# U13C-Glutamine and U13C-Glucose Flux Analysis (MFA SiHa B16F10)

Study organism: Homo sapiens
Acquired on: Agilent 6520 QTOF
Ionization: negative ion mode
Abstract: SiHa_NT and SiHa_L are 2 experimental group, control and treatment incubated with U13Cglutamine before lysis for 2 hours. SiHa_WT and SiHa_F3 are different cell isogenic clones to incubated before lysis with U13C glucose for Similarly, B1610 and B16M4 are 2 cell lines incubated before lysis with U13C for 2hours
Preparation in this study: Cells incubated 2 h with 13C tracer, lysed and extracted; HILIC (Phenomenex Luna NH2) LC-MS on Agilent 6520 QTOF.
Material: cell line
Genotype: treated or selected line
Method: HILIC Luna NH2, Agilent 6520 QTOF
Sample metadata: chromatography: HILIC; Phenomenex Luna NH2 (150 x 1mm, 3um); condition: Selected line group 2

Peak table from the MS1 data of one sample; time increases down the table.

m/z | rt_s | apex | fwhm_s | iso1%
388.128 | 387 | 1.5e3 | 15 | -
258.917 | 387 | 1.1e3 | 8 | -
243.082 | 388 | 2.1e3 | 103 | -
331.123 | 388 | 1.5e3 | 81 | -
292.890 | 388 | 1.5e3 | 38 | -
149.049 | 388 | 1.1e3 | 13 | -
292.071 | 389 | 2.0e3 | 12 | -
336.897 | 389 | 1.3e3 | 83 | -
635.208 | 389 | 1.2e3 | 45 | -
619.288 | 389 | 1.1e3 | 61 | -
289.057 | 390 | 2.4e3 | 10 | -
335.138 | 390 | 2.4e3 | 58 | -
212.076 | 390 | 1.2e3 | 23 | -
793.575 | 391 | 2.4e3 | 47 | -
373.058 | 391 | 1.6e3 | 28 | -
156.946 | 391 | 1.4e3 | 46 | -
256.095 | 392 | 3.5e3 | 84 | -
388.135 | 392 | 1.5e3 | 18 | -
443.131 | 393 | 1.8e3 | 45 | -
433.141 | 394 | 1.1e3 | 46 | -
174.056 | 395 | 2.8e3 | 46 | -
232.923 | 395 | 2.2e3 | 67 | -
796.577 | 395 | 1.4e3 | 44 | -
173.094 | 396 | 2.3e3 | 52 | -
292.073 | 396 | 2.2e3 | 91 | -
798.573 | 396 | 1.1e3 | 22 | -
372.062 | 397 | 3.4e3 | 25 | -
247.043 | 397 | 2.8e3 | 48 | -
345.125 | 397 | 2.2e3 | 15 | 31
736.526 | 397 | 1.2e3 | 66 | -
359.122 | 397 | 1.1e3 | 9 | -
229.094 | 398 | 3.5e3 | 42 | -
373.171 | 398 | 1.7e3 | 12 | -
372.133 | 398 | 1.3e3 | 10 | -
263.026 | 398 | 1.2e3 | 10 | -
136.936 | 399 | 3.4e3 | 129 | -
223.049 | 399 | 2.2e3 | 51 | -
428.113 | 399 | 1.7e3 | 11 | -
348.153 | 399 | 1.6e3 | 35 | -
176.982 | 399 | 1.3e3 | 45 | -
599.502 | 399 | 1.2e3 | 33 | -
193.057 | 400 | 3.2e3 | 33 | -
197.021 | 401 | 2.6e3 | 63 | -
432.145 | 401 | 2.3e3 | 81 | -
331.266 | 401 | 1.6e3 | 52 | -
117.068 | 401 | 1.2e3 | 25 | -
435.153 | 401 | 1.1e3 | 31 | -
430.061 | 402 | 2.3e3 | 60 | -
292.892 | 402 | 1.4e3 | 12 | -
334.139 | 402 | 1.3e3 | 37 | -
601.235 | 402 | 1.1e3 | 15 | -
795.575 | 403 | 2.5e3 | 45 | -
285.046 | 403 | 1.5e3 | 23 | -
791.545 | 403 | 1.1e3 | 54 | -
466.179 | 403 | 1.1e3 | 11 | -
173.956 | 404 | 2.8e3 | 137 | -
258.920 | 404 | 1.4e3 | 85 | -
829.611 | 404 | 1.1e3 | 61 | -
320.130 | 404 | 1.1e3 | 15 | -
235.180 | 405 | 1.8e3 | 33 | -
174.015 | 406 | 3.0e3 | 81 | -
355.094 | 406 | 1.7e3 | 59 | -
428.109 | 406 | 1.7e3 | 45 | -
259.108 | 406 | 1.3e3 | 27 | -
797.573 | 406 | 1.2e3 | 48 | -
194.940 | 406 | 1.2e3 | 29 | -
794.561 | 407 | 2.3e3 | 63 | -
115.073 | 407 | 2.0e3 | 34 | -
171.101 | 408 | 2.0e3 | 26 | -
828.613 | 408 | 1.2e3 | 40 | -
832.516 | 408 | 1.0e3 | 23 | -
574.481 | 409 | 2.7e3 | 39 | 39
352.139 | 409 | 1.8e3 | 18 | -
284.266 | 409 | 1.5e3 | 147 | -
348.151 | 409 | 1.4e3 | 30 | -
165.060 | 410 | 1.8e3 | 8 | -
292.890 | 410 | 1.5e3 | 63 | -
388.128 | 410 | 1.2e3 | 18 | -
291.108 | 411 | 1.1e3 | 15 | -
824.599 | 412 | 2.2e3 | 68 | -
131.073 | 412 | 2.0e3 | 12 | -
388.814 | 412 | 1.2e3 | 68 | -
253.021 | 412 | 1.1e3 | 23 | -
193.056 | 413 | 3.4e3 | 6 | -
827.614 | 413 | 1.5e3 | 51 | -
239.075 | 414 | 2.3e3 | 28 | -
235.180 | 414 | 2.0e3 | 62 | -
256.236 | 414 | 1.3e3 | 11 | -
120.039 | 415 | 1.7e3 | 150 | -
479.171 | 415 | 1.3e3 | 22 | -
125.000 | 415 | 1.1e3 | 8 | -
360.130 | 416 | 1.4e3 | 17 | -
578.498 | 416 | 1.2e3 | 36 | 47
348.155 | 417 | 1.4e3 | 6 | -
576.491 | 417 | 1.2e3 | 41 | 53
345.130 | 418 | 2.1e3 | 9 | -
359.116 | 418 | 1.5e3 | 59 | -
599.231 | 419 | 3.3e3 | 71 | 51
536.503 | 419 | 3.0e3 | 38 | 47
825.605 | 419 | 1.9e3 | 56 | -
272.102 | 419 | 1.4e3 | 68 | -
360.127 | 420 | 2.3e3 | 67 | -
389.306 | 420 | 1.6e3 | 112 | -
212.078 | 420 | 1.3e3 | 16 | -
479.176 | 421 | 1.6e3 | 24 | -
582.511 | 421 | 1.2e3 | 37 | -
596.524 | 422 | 3.4e3 | 33 | -
459.150 | 422 | 1.4e3 | 34 | -
556.204 | 422 | 1.3e3 | 35 | -
156.947 | 422 | 1.3e3 | 19 | -
286.100 | 423 | 1.4e3 | 33 | -
694.270 | 423 | 1.1e3 | 21 | -
174.955 | 425 | 2.0e3 | 123 | -
597.528 | 425 | 1.4e3 | 37 | -
599.504 | 425 | 1.1e3 | 6 | -
352.138 | 426 | 1.6e3 | 17 | -
535.220 | 427 | 1.8e3 | 49 | -
242.172 | 428 | 2.8e3 | 47 | -
256.233 | 428 | 1.2e3 | 24 | -
439.176 | 428 | 1.2e3 | 25 | -
156.943 | 428 | 1.1e3 | 64 | -
407.155 | 429 | 2.4e3 | 43 | -
155.946 | 429 | 1.7e3 | 126 | -
391.124 | 430 | 1.9e3 | 7 | -
157.085 | 430 | 1.7e3 | 34 | -
466.175 | 430 | 1.5e3 | 42 | -
291.101 | 430 | 1.2e3 | 15 | -
533.221 | 430 | 1.1e3 | 38 | -
640.223 | 431 | 1.9e3 | 33 | 35
171.135 | 431 | 1.6e3 | 29 | -
479.171 | 431 | 1.4e3 | 56 | -
148.041 | 431 | 1.4e3 | 8 | -
808.517 | 431 | 1.2e3 | 22 | 77
939.644 | 432 | 3.3e3 | 50 | -
354.033 | 432 | 1.9e3 | 10 | -
117.058 | 432 | 1.4e3 | 20 | -
276.052 | 433 | 1.7e3 | 12 | -
212.077 | 433 | 1.3e3 | 12 | -
211.077 | 434 | 3.4e3 | 81 | -
242.176 | 434 | 2.6e3 | 7 | -
317.120 | 434 | 2.3e3 | 20 | -
93.034 | 434 | 2.0e3 | 47 | -
849.608 | 434 | 1.2e3 | 64 | -
791.326 | 434 | 1.2e3 | 29 | -
744.548 | 434 | 1.1e3 | 85 | 75
716.522 | 435 | 3.0e3 | 57 | 53
218.022 | 435 | 2.1e3 | 67 | -
940.647 | 435 | 2.1e3 | 49 | -
767.541 | 436 | 3.4e3 | 60 | 45
942.653 | 436 | 1.3e3 | 54 | -
421.079 | 436 | 1.2e3 | 43 | -
616.428 | 437 | 2.1e3 | 37 | 51
620.437 | 437 | 1.1e3 | 23 | -
395.118 | 437 | 1.1e3 | 17 | -
74.024 | 438 | 1.9e3 | 24 | -
143.106 | 438 | 1.3e3 | 115 | -
295.998 | 438 | 1.1e3 | 46 | -
459.154 | 438 | 1.1e3 | 8 | -
372.149 | 439 | 1.1e3 | 12 | -
331.265 | 440 | 1.4e3 | 11 | -
386.817 | 440 | 1.1e3 | 99 | -
967.998 | 441 | 1.4e3 | 188 | -
619.432 | 441 | 1.2e3 | 24 | -
285.044 | 441 | 1.2e3 | 11 | -
846.600 | 442 | 2.3e3 | 68 | -
1041.041 | 442 | 1.3e3 | 114 | -
117.055 | 443 | 2.8e3 | 13 | -
448.304 | 444 | 3.1e3 | 36 | -
352.142 | 444 | 1.1e3 | 11 | -
208.070 | 445 | 2.3e3 | 222 | -
177.041 | 445 | 2.1e3 | 76 | -
466.170 | 445 | 1.1e3 | 21 | -
407.154 | 446 | 1.9e3 | 42 | -
291.104 | 446 | 1.1e3 | 11 | -
435.075 | 447 | 2.0e3 | 24 | -
280.025 | 447 | 1.8e3 | 41 | -
193.054 | 448 | 3.3e3 | 59 | -
618.429 | 448 | 2.8e3 | 34 | -
845.609 | 448 | 2.6e3 | 72 | -
158.081 | 448 | 1.9e3 | 32 | -
449.308 | 448 | 1.4e3 | 18 | -
177.037 | 449 | 2.4e3 | 11 | -
272.100 | 449 | 1.3e3 | 23 | -
212.076 | 449 | 1.1e3 | 28 | -
256.234 | 450 | 1.3e3 | 28 | -
486.084 | 450 | 1.2e3 | 27 | -
535.222 | 450 | 1.1e3 | 18 | -
847.612 | 451 | 2.6e3 | 73 | -
435.072 | 451 | 2.1e3 | 27 | -
485.081 | 451 | 2.0e3 | 32 | -
171.137 | 451 | 1.3e3 | 26 | -
345.104 | 451 | 1.1e3 | 13 | -
433.073 | 452 | 2.4e3 | 29 | -
758.501 | 452 | 1.8e3 | 23 | -
883.586 | 452 | 1.3e3 | 50 | -
487.078 | 453 | 2.3e3 | 31 | -
258.919 | 453 | 1.3e3 | 24 | -
335.139 | 453 | 1.1e3 | 7 | -
80.916 | 454 | 1.9e3 | 27 | -
291.101 | 454 | 1.1e3 | 10 | -
